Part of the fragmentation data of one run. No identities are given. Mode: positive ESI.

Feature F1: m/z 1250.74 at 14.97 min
875.367:380 876.322:73 945.243:189 947.239:90 989.284:190 990.218:66 1006.438:370 1007.232:999 1103.612:70 1118.265:91 1120.532:60 1126.505:275 1127.625:128 1188.615:80 1212.930:102 1231.422:57 1232.206:173 1233.072:146

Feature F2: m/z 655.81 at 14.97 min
391.430:144 416.743:92 509.211:112 516.375:120 519.302:155 536.956:92 541.698:243 564.645:172 567.712:191 582.533:557 590.109:128 609.359:152 611.470:999 612.618:373 637.192:443 638.568:96 645.677:96 646.442:165

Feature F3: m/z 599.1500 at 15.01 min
454.080:60 520.389:96 525.565:145 534.259:999 534.912:337

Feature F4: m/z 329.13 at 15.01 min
130.133:96 175.047:83 187.124:97 239.196:40 252.993:236 257.199:77 269.154:44 275.251:782 293.119:452 309.898:256 311.102:999

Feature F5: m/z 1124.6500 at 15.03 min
620.392:46 621.383:59 906.575:52 995.793:239 996.595:999 997.597:289 998.718:52 1008.622:59

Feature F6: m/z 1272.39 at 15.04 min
1094.356:68 1142.591:162 1166.775:68 1167.880:301 1168.537:999 1182.757:92 1208.381:58 1209.460:103 1210.482:713 1211.603:482 1212.634:454 1213.598:106 1227.778:99 1228.574:332 1229.473:68 1252.838:58 1253.740:60 1254.558:146

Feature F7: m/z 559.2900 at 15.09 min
280.284:224 359.407:232 391.320:184 415.279:653 478.234:591 479.303:383 499.478:222 505.091:138 510.306:178 514.369:370 515.386:154 523.176:752 526.166:568 527.082:295 540.257:239 541.174:983 542.147:149 550.241:999

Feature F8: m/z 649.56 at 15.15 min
286.818:216 429.424:151 487.378:611 509.449:300 525.412:461 527.487:111 561.715:211 562.684:217 569.252:999 570.203:191 580.252:181 583.955:245 588.954:637 603.087:110 612.183:120 619.320:155 630.901:261 632.824:211

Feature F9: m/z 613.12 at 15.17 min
467.695:50 548.399:999

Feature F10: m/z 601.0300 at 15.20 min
280.339:121 383.040:163 452.108:307 457.189:123 461.128:390 491.597:346 521.428:293 525.972:232 535.819:999 538.805:106 542.541:324 568.277:105 569.220:440 570.170:332 582.222:352 583.428:600 591.849:115 592.773:175

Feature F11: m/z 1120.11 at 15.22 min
345.105:262 562.954:257 725.359:415 731.368:323 771.017:267 775.560:398 797.211:321 859.861:368 860.576:999 876.407:250 877.436:408 954.028:543 971.634:264 988.320:452 993.368:233 1047.198:286 1087.030:281 1101.655:589

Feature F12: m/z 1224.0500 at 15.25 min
692.440:105 706.389:85 893.505:46 906.561:75 907.494:66 979.486:52 995.587:44 1053.503:57 1065.602:57 1097.518:999 1180.482:422 1206.497:210

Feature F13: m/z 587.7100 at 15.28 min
277.315:223 331.066:328 463.805:393 483.713:375 507.343:269 513.560:659 514.398:490 519.467:499 541.529:273 542.903:349 545.834:566 551.435:547 555.115:280 556.310:999 557.435:288 558.933:384 564.510:481 579.350:290

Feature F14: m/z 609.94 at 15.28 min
211.857:178 277.260:262 393.897:422 531.511:452 540.216:222 543.063:290 544.285:229 549.281:247 551.979:360 564.426:349 573.002:999 574.124:287 579.447:282 582.444:524 588.203:271 591.295:611 595.111:197 601.520:241

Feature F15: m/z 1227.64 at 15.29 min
706.390:121 707.451:169 708.428:79 894.446:92 907.524:101 908.527:104 980.530:59 1097.683:183 1098.572:999 1099.506:839 1100.586:194 1180.983:86 1181.605:432 1182.591:408 1183.649:76 1207.513:242 1208.641:253 1209.686:72

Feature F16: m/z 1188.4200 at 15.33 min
863.513:79 880.310:261 881.464:162 898.414:196 1041.354:169 1042.442:189 1059.351:999 1143.490:121 1144.554:67 1169.378:44 1170.549:86

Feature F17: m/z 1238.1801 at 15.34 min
931.292:72 932.382:60 975.265:165 976.369:125 993.237:801 994.266:999 995.261:116 1106.512:51 1122.573:50 1174.403:70 1218.308:107 1219.219:112

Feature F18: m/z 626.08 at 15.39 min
244.178:219 429.122:103 462.127:491 525.498:98 530.269:125 543.850:102 555.245:72 559.717:999 560.455:750 569.767:101 574.832:154 581.588:143 589.193:176 593.753:75 595.124:79 607.437:248 608.235:82 616.456:85

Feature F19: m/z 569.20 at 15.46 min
355.218:48 423.775:55 490.502:97 504.419:999 505.747:51

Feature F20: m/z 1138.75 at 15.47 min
507.371:44 634.380:54 635.418:80 906.575:64 964.615:80 1009.782:204 1010.631:999 1011.596:324 1012.552:65

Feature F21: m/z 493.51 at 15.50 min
180.033:741 191.136:118 237.055:999 253.292:257 310.198:83 327.223:116 328.218:65 352.196:100 355.260:259 370.213:441 375.191:96 376.187:404 384.173:128 403.750:817 470.273:66 471.227:110 479.331:938 484.568:223

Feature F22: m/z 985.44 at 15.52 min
352.217:118 355.143:271 378.281:47 435.344:40 452.896:69 489.195:89 497.304:999 596.234:74 613.391:455 614.340:190 631.260:380 749.235:331 806.483:109 824.585:42 839.045:72 839.784:85 967.490:77 968.486:119

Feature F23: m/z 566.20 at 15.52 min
260.270:440 272.824:197 313.273:197 338.153:160 386.361:448 416.408:183 423.684:309 434.510:211 447.136:164 478.461:188 507.302:999 530.309:391 538.311:338 543.650:462 544.606:621 547.488:377 548.362:709 556.930:220

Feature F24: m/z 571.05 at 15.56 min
355.021:49 425.063:77 505.183:999 505.948:731 507.394:49

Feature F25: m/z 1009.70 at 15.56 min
483.371:80 507.388:999 508.529:301 525.337:908 526.461:295 622.405:156 634.461:160 640.446:177 641.380:97 691.496:185 692.513:102 719.396:77 782.529:214 783.577:150 895.528:125 923.650:94 991.661:160 992.586:156

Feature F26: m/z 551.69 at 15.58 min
277.285:197 333.751:105 412.685:63 425.265:60 486.281:999 493.447:40 515.393:116 533.056:116 534.588:222 535.303:86 536.475:69 542.038:223

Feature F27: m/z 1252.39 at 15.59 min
877.412:53 990.506:60 991.280:44 1007.200:160 1008.300:595 1009.289:454 1120.071:48 1136.528:999 1208.542:51 1233.413:64 1234.294:46

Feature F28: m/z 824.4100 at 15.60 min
253.229:225 327.217:323 355.251:446 452.389:152 470.312:167 496.411:105 497.289:999 723.943:158 729.418:170 749.167:116 752.439:125 767.230:122 779.197:330 780.347:189 791.384:155 805.534:210 806.454:370 807.192:261

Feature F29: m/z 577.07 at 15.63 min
461.174:61 497.300:91 512.305:85 513.374:73 527.338:74 541.250:999 542.294:165 558.345:51 567.927:184

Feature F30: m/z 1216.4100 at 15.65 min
972.767:109 1008.724:103 1069.748:345 1071.226:140 1087.286:127 1108.645:256 1109.471:791 1110.624:221 1116.324:119 1143.649:623 1170.391:356 1171.494:999 1172.537:542 1173.606:157 1187.296:126 1188.329:205 1197.278:218 1198.229:158

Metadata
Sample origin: Okeania lorea
MS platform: LTQ Advantage Max spectrometer
Study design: Cyanobacterial samples identified as Okeania lorea were analysed by LC-MS/MS for GNPS molecular networking.
Method: LTQ Advantage Max
Dataset: Cyanobacteria, Okeania lorea
